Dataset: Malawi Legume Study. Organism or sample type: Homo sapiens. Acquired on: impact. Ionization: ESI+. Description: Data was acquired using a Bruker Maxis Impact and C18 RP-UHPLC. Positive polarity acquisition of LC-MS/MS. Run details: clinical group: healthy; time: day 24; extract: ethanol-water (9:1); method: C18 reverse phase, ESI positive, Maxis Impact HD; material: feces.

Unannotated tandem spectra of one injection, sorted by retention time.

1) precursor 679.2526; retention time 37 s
337.0519 3
337.1021 57
338.1052 19
365.1356 100
366.1384 32
367.1439 4
478.0392 3
610.0342 3

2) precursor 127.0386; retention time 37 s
81.0368 3
82.0645 4
84.0480 7
84.9606 35
108.0452 4
109.0291 3
127.0375 100

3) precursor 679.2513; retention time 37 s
243.0995 3
249.7968 3
337.1059 71
338.1035 5
365.1349 100
366.1410 19
374.9048 4
379.9250 4
455.0680 4

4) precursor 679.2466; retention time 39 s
163.0670 3
167.0107 4
232.1233 3
323.9119 4
337.0669 3
337.1033 73
338.0982 14
339.1051 4
364.6848 5
365.1349 100
366.1404 19
367.1391 6
476.0868 5
533.1264 3
559.2650 3

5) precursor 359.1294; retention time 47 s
77.0405 3
82.9798 3
83.0855 100
91.0554 3
105.0342 20
135.9348 3
163.0751 80
164.0771 6
165.0564 3
171.0312 3
180.0682 12
181.0756 3
198.0768 6
199.0762 4
220.9638 5
224.0278 4
224.0758 3
274.9135 3
279.0511 4
290.0662 5
332.0103 3
338.0663 4

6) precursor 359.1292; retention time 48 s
83.0858 100
84.0889 6
105.0340 6
163.0740 36
164.0760 3
180.0673 19
198.0781 10

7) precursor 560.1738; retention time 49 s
83.0834 8
119.9734 3
122.0942 30
150.1794 4
197.0921 4
199.0887 4
202.0500 100
203.0520 15
204.0470 5
220.0590 36
290.0218 5
301.1565 4
351.0104 5
381.1130 33
382.1233 7
383.1104 5
398.1043 7
422.1052 3

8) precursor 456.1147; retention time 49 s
98.9855 12
104.1079 8
135.9401 24
152.9615 25
153.9435 29
168.9306 13
170.9748 52
172.0521 8
180.0664 7
186.9414 12
188.9870 40
189.9656 15
207.9814 13
268.9414 20
272.0463 11
286.9497 11
351.0143 23
353.0048 15
374.0529 15
433.0977 100
434.1126 12
451.1060 22

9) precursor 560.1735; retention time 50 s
122.0955 31
123.0946 4
140.1023 4
197.0955 9
199.0940 5
202.0501 100
204.0452 4
220.0617 28
272.0089 4
290.0201 3
347.0648 5
381.1124 32
382.1083 3
398.1139 4
416.1332 3
433.0828 3

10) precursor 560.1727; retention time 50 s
83.0872 3
100.1099 3
119.9726 4
122.0939 39
197.0938 7
198.0767 5
199.0909 5
202.0206 7
202.0498 100
203.0574 13
204.0484 9
220.0598 32
221.0635 6
301.1531 3
378.1461 3
381.1115 38
382.1131 3
383.1176 6
387.1216 3
512.0693 3
560.1675 3

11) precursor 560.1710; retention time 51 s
122.0935 37
123.0964 9
152.9632 5
170.9737 8
202.0502 100
203.0575 15
220.0609 57
272.0104 6
285.0725 5
301.1552 6
337.1053 6
346.0725 5
347.0691 5
365.1422 5
372.0931 8
375.8398 5
379.1028 5
381.1113 33
382.1230 6
398.1111 12
494.0603 5
524.5883 6

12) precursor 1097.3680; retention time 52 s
122.0927 8
197.0999 7
202.0511 100
203.0553 7
220.0585 34
301.1534 11
376.1614 5
379.1062 6
381.1112 82
382.1083 9
383.1072 11
386.0852 6
555.2204 8
559.1683 5
560.1028 7
560.1678 99
561.1783 20
562.1672 7
578.1765 14
580.1696 6
739.2322 32
741.2379 5

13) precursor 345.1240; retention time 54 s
105.0329 42
106.0350 8
153.9469 7
163.0759 100
163.8789 7
164.0770 12
164.9173 5
165.0507 5
189.9706 8
217.9636 11
232.1094 5
235.9687 7
246.1634 5
264.0948 5
265.1595 5
272.0475 13
274.0523 5
279.9088 6
300.0416 11
311.1850 5
323.0528 10
345.1275 20

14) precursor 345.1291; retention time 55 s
95.0869 5
105.0332 22
106.0429 4
116.0716 4
153.0872 5
163.0754 100
164.0534 5
164.0774 24
165.0767 4
183.0418 5
189.9691 6
197.0742 4
199.1281 4
217.9717 5
218.9486 5
253.0383 5
272.0506 6
274.0452 5
290.0163 5
300.0376 5
315.0711 5
323.0468 5

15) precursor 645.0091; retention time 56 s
110.9750 35
148.8985 27
149.0630 100
257.0165 38
315.1266 46
337.1054 100
343.9771 35
345.9969 36
361.9790 27
369.8769 26
386.8557 29
421.0135 36
453.0223 35
464.0009 34
477.7707 27
490.5777 32
543.0043 27
558.1906 31
579.0060 34
584.1280 27
586.0881 40
641.0140 27

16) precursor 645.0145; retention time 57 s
149.0551 45
150.0638 17
215.1007 14
220.1403 15
249.0437 17
259.9893 22
315.1288 23
337.1036 100
365.1212 15
370.0802 16
381.0856 30
415.0772 14
417.0774 19
424.0460 17
430.2351 15
463.2290 14
484.2453 15
556.0556 23
603.1012 17
641.5065 17
642.0176 19
645.0139 37

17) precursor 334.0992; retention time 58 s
149.0597 100
150.0615 13

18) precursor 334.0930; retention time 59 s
105.0345 7
149.0587 100
150.0632 14

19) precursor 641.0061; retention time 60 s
149.0632 33
164.9919 33
207.0410 59
233.0142 36
246.2227 91
282.0248 38
295.0575 41
334.0948 36
337.1066 48
339.1927 33
346.9477 38
394.8856 39
413.0888 33
430.9901 45
467.1387 36
478.8174 33
512.1643 38
529.0722 42
602.0211 61
637.3883 36
639.2128 36
640.9985 100

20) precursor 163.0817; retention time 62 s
95.0395 5
105.0336 100
120.0797 6
137.0646 10
140.0291 8
145.0149 5
151.0440 7
153.0096 7

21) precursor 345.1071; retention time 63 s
83.0468 7
105.0337 46
149.0594 6
155.0567 5
162.8811 4
163.0735 100
164.0762 20
176.9147 4
184.0616 4
195.0179 9
225.0473 4
236.0272 5
240.0962 5
241.0086 5
248.1361 5
251.0439 4
257.0138 4
265.1194 4
265.1624 4
266.1472 6
290.1799 4
294.8686 6

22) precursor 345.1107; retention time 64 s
91.1099 4
105.0324 20
106.0346 4
163.0744 100
164.0801 8
165.0867 4
170.0141 4
177.0478 7
205.1244 4
238.0393 5
265.1576 4
273.0617 5
280.9200 4
301.1673 4
308.9557 4
310.0832 4
320.9935 3
326.1897 4
345.1088 8

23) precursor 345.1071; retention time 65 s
105.0201 7
105.0350 31
106.0491 6
145.0309 7
162.9927 5
163.0745 100
164.0775 12
165.0762 5
177.0298 6
189.0054 5
211.0470 5
235.0760 5
248.1258 5
248.1709 5
256.9988 5
265.1519 10
309.2041 5
314.7820 5
319.9867 5
324.9933 5
328.0846 9
343.2158 5

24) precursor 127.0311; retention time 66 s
83.0510 25
84.0451 20
84.9614 100
99.0407 21
102.9701 20
108.0443 26
109.0682 27
116.9637 19
120.9773 21
124.0516 38

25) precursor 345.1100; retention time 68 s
105.0329 21
117.0312 6
124.9972 5
141.0889 6
145.0290 7
163.0201 6
163.0755 100
164.0787 15
165.0851 9
177.0495 9
179.0118 5
235.0462 6
246.9979 6
248.1338 8
250.1310 5
257.0409 7
260.1384 5
262.0979 8
274.9727 5
292.8847 5
317.1315 5
345.1131 8

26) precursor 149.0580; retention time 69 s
95.0498 1
97.9935 1
105.0338 17
106.0370 1
122.0193 2
128.0245 1
130.0811 1
131.0913 1
132.0050 1
149.0592 100

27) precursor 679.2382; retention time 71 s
186.9656 4
197.0123 4
205.9440 4
291.0272 4
327.9641 4
337.1054 85
338.0407 4
338.1059 22
340.1082 4
365.0685 4
365.1338 100
365.3549 7
366.0556 4
366.1403 27
367.1493 10
369.0088 4
378.0289 4
432.9181 4
448.1226 4
567.4982 5
595.9551 4
622.0309 6

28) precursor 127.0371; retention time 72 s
82.0671 5
84.9617 15
85.0757 5
85.9656 5
102.9697 12
105.0208 5
108.0487 9
116.0034 5
127.0381 100

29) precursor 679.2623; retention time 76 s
243.0998 4
337.0613 5
337.1046 36
338.1054 7
365.1337 100
366.1381 29

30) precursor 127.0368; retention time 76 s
81.0359 8
84.0459 3
84.9605 25
97.9920 3
98.0930 3
102.9719 3
108.0442 3
109.0261 5
116.9663 3
127.0397 100

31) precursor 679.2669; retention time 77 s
337.1022 48
338.1083 8
338.1634 4
339.1072 4
365.1363 100
366.1410 18
367.1338 3

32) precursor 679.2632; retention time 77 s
283.8951 4
337.1041 49
338.1067 15
365.1344 100
366.1409 22
367.1463 3
609.0610 3

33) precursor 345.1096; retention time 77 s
89.0968 7
105.0348 34
106.0361 4
145.0278 9
146.0162 5
163.0271 3
163.0744 100
164.0757 15
177.0526 13
178.0379 6
179.0604 3
193.1672 6
244.9422 5
248.1237 5
255.9929 6
257.0105 6
267.0263 4
267.0610 6
278.1082 4
285.2006 4
291.0676 6
328.0730 5

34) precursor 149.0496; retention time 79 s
84.9234 5
99.0047 3
102.9676 4
105.0331 100
107.0228 6
116.0630 5
127.0315 6
137.0090 5

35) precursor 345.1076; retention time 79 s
91.0564 8
95.0472 4
105.0335 24
106.0372 6
114.0567 5
145.0264 7
163.0749 100
164.0804 17
165.0750 7
177.0565 23
184.0709 6
186.0028 6
188.0000 4
188.0343 5
191.8680 6
248.1256 6
254.2860 5
263.1571 5
265.1566 8
283.9938 7
338.8299 5
345.1045 15

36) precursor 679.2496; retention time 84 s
337.1033 56
338.1044 9
365.0852 6
365.1360 100
366.1393 25
367.1386 3
380.9727 3
393.9020 3
535.1326 3

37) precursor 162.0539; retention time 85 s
81.0677 10
105.0156 5
105.0299 9
106.0376 7
117.0559 6
119.0194 8
120.0431 5
123.0472 11
127.0434 12
129.0221 8
134.0429 5
134.0624 20
143.0690 7
143.0872 7
143.1470 6
144.0460 6
145.0472 8
158.0055 12
160.0371 7
162.0514 100

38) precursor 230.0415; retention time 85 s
84.0444 10
105.0362 7
128.0643 6
139.0417 6
157.9745 10
163.0779 10
166.0971 8
172.0884 7
175.1581 7
179.0021 5
183.0816 6
188.0275 7
190.9563 9
193.0999 7
198.0784 9
207.0559 6
212.0617 6
214.9987 6
215.0255 16
230.0420 100

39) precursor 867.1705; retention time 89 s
203.0317 8
208.0293 8
220.0295 16
256.0495 9
265.0211 8
282.0284 73
300.0247 10
367.9648 7
452.9894 8
453.0558 100
454.0319 13
454.0699 27
471.0706 21
472.0692 18
497.0322 8
555.5368 8
560.0918 10
593.3497 8
660.1077 40
661.1238 13
662.1265 10
721.0016 9

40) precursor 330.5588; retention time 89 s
105.0354 6
149.0591 100
150.0615 6
162.0546 17
208.0573 5
282.0278 14

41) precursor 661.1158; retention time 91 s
162.0556 5
174.0231 7
175.0303 7
220.0255 9
246.0069 11
252.0211 6
256.0484 20
264.0186 17
265.0309 6
282.0277 59
300.0124 5
300.0366 12
301.0453 6
351.1153 6
453.0608 100
453.5538 8
454.0588 15
455.0723 6
471.0687 14
472.0786 7
509.0227 5
560.1274 8

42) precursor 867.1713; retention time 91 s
238.0360 6
246.0095 7
263.9459 5
264.0206 22
265.0153 5
282.0307 37
283.0304 10
300.0292 10
440.9937 5
453.0578 100
454.0618 6
455.0591 7
456.0914 6
471.0694 47
472.0570 9
477.0341 6
555.5336 4
660.1131 30
661.1275 9
662.1238 7
783.5427 7
823.0162 5

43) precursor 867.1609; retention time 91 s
208.0641 7
228.0561 8
246.0112 10
255.8376 7
264.0176 23
265.0290 7
282.0274 100
283.0257 10
300.0381 11
403.0604 8
431.1152 8
453.0619 94
454.0631 17
455.0682 6
470.9570 8
471.0673 60
472.0757 16
475.0476 6
556.5147 7
660.0176 8
660.1147 34
661.1159 21

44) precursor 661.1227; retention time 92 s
192.0287 6
208.0630 13
236.0271 6
238.0323 6
252.0241 7
257.0552 6
264.0206 9
282.0319 42
283.0311 15
300.0390 9
365.1336 6
403.0679 6
453.0597 100
453.5564 6
454.0660 18
455.0617 7
471.0729 39
472.0735 7
494.0780 11
495.0872 6
528.0312 6
622.0109 7

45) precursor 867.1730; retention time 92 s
202.0170 7
246.0072 19
256.0509 25
264.0214 16
273.0212 12
281.9970 8
282.0293 84
282.1240 7
283.0301 8
300.0389 26
369.0050 7
379.7456 8
453.0569 100
454.0599 31
455.0580 11
471.0719 75
472.0780 10
472.1057 9
595.0357 8
660.1130 59
661.1135 19
665.1527 8

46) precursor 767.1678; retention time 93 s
149.0565 6
220.0268 10
230.0365 6
238.0391 7
260.9413 6
264.0189 17
282.0260 37
347.0417 7
351.9719 7
371.9691 7
420.9397 7
457.0345 6
504.5406 6
544.9877 6
556.5900 7
558.0873 6
559.2023 6
560.1201 100
561.1365 17
584.9467 6
590.0918 6
699.0736 7

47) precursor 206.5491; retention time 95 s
134.0606 5
162.0542 100
190.0489 15

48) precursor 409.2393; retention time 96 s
126.0544 52
127.0620 54
184.0022 45
195.1084 91
197.1128 38
207.0129 38
213.1285 55
215.1341 55
264.0182 100
265.0195 48
276.0689 38
281.0609 57
282.0288 55
283.0143 46
312.1877 38
322.0376 42
341.2336 49
345.0253 52
358.0290 40
381.4681 43
383.1285 40
400.7216 46

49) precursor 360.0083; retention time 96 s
105.0337 39
143.1026 10
156.1089 11
163.0457 6
163.0759 100
163.1391 10
164.0584 10
164.0795 17
177.0422 7
202.0117 7
215.0205 6
228.0554 6
238.9950 6
243.0565 7
261.9789 7
268.0923 7
270.0872 7
313.9788 6
322.0136 8
322.0449 9
335.0674 9
336.1838 7

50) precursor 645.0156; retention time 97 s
149.0620 100
151.0427 20
267.0645 22
286.1468 18
300.0376 23
306.9772 23
337.0973 20
346.9922 18
362.8002 19
364.9885 20
366.8861 23
407.0617 20
408.0087 23
417.0935 20
420.1727 20
431.9560 29
476.0392 20
498.1355 20
499.5564 19
537.2288 22
643.0641 21
645.0135 92

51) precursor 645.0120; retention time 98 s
149.0591 100
277.0831 45
315.1258 66
316.1211 32
334.0966 37
336.9507 45
337.1040 46
371.0743 37
398.9879 41
400.1358 34
417.9099 37
428.0044 45
436.1272 31
457.9850 31
476.1129 39
498.5316 28
515.2761 31
521.4879 51
553.9357 34
574.0850 44
623.0439 32
623.5244 42

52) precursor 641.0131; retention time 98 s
149.0597 100
194.9802 60
206.9563 48
229.9125 43
248.9783 46
319.1048 42
334.0999 55
366.1385 42
421.5157 58
445.5432 45
453.0790 38
462.5369 38
465.5039 48
475.5637 45
479.1574 49
543.0132 57
563.9447 45
567.9493 43
582.0104 45
602.0302 66
622.0638 45
625.3169 71

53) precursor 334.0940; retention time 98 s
105.0340 5
149.0595 100
150.0621 16

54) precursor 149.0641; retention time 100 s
77.0377 6
81.9434 5
88.0742 9
102.9705 8
105.0099 10
105.0340 100
106.0379 6
130.0511 6
132.0044 6
143.0553 8

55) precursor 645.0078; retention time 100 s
149.0592 30
182.9660 13
203.0238 17
218.9571 15
260.9735 13
310.9423 20
329.1540 13
332.1042 19
332.1797 14
337.1069 36
352.9282 19
357.9789 14
364.8961 13
418.0783 15
462.4169 18
463.0005 19
480.0007 14
522.3428 18
564.8687 14
622.0231 30
642.0047 20
645.0102 100

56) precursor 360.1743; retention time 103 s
105.0342 12
119.0849 4
149.0531 11
163.0757 100
164.0782 12
177.0532 4
181.0522 3
185.9739 4
220.9557 3
231.0665 3
255.9903 5
261.1115 3
319.1259 4
329.9952 4
334.9224 4
336.9898 4
349.0064 4

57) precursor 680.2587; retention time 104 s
337.1032 45
338.1049 10
365.0836 5
365.1348 100
366.1411 26
622.0322 4

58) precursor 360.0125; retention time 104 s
105.0339 27
106.0382 5
117.0611 7
121.0272 9
163.0732 100
178.9947 4
202.9382 5
228.9342 5
232.1412 4
236.9523 4
237.0016 5
271.9329 5
283.0869 5
296.0761 5
311.0640 4
313.1149 5
334.0533 5
335.0639 6
338.0043 5
338.2110 4
342.1952 9
351.3996 7

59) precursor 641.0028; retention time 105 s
97.0283 45
197.0044 100
215.0591 55
226.0055 64
258.0143 50
311.0191 50
409.0638 61
418.9907 64
459.9829 50
467.5508 61
491.9123 64
500.9875 55
519.9907 52
536.6304 66
562.0183 50
568.0363 61
570.8273 64
582.0267 50
602.0167 57
602.4492 61
622.0376 93
641.0068 75

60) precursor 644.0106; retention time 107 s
149.0605 11
150.0662 6
179.0340 6
251.1835 6
282.0782 10
283.0310 5
300.0341 6
308.0732 5
372.9113 5
393.9786 6
403.2379 5
417.0759 5
422.0525 8
480.7190 5
542.9044 5
546.1034 7
585.4390 6
595.0532 5
602.0233 10
641.0049 14
641.5245 5
644.0083 100

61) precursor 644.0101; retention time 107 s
149.0566 7
315.1147 7
329.9503 3
337.1178 3
354.1696 3
429.1142 3
486.1516 3
495.6660 3
499.0406 3
506.9147 3
526.5504 3
539.1149 3
555.7799 2
572.4682 2
573.6169 2
575.9625 3
637.9611 3
640.9174 3
641.0073 15
641.5043 6
641.9828 4
644.0120 100

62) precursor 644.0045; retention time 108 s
81.0341 4
149.0577 12
196.8912 3
264.9413 4
268.9907 4
271.0352 3
288.9915 3
318.6602 4
334.0966 7
417.0230 4
445.0677 3
447.2378 5
481.0416 5
494.8377 3
496.0028 3
524.0457 3
529.2214 3
530.9467 3
602.0242 5
641.0067 14
641.2535 3
644.0128 100

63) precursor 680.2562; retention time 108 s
262.8125 3
337.1027 72
338.1057 14
340.0477 3
365.1348 100
366.1370 16
408.0616 3
539.9102 4
622.0380 5
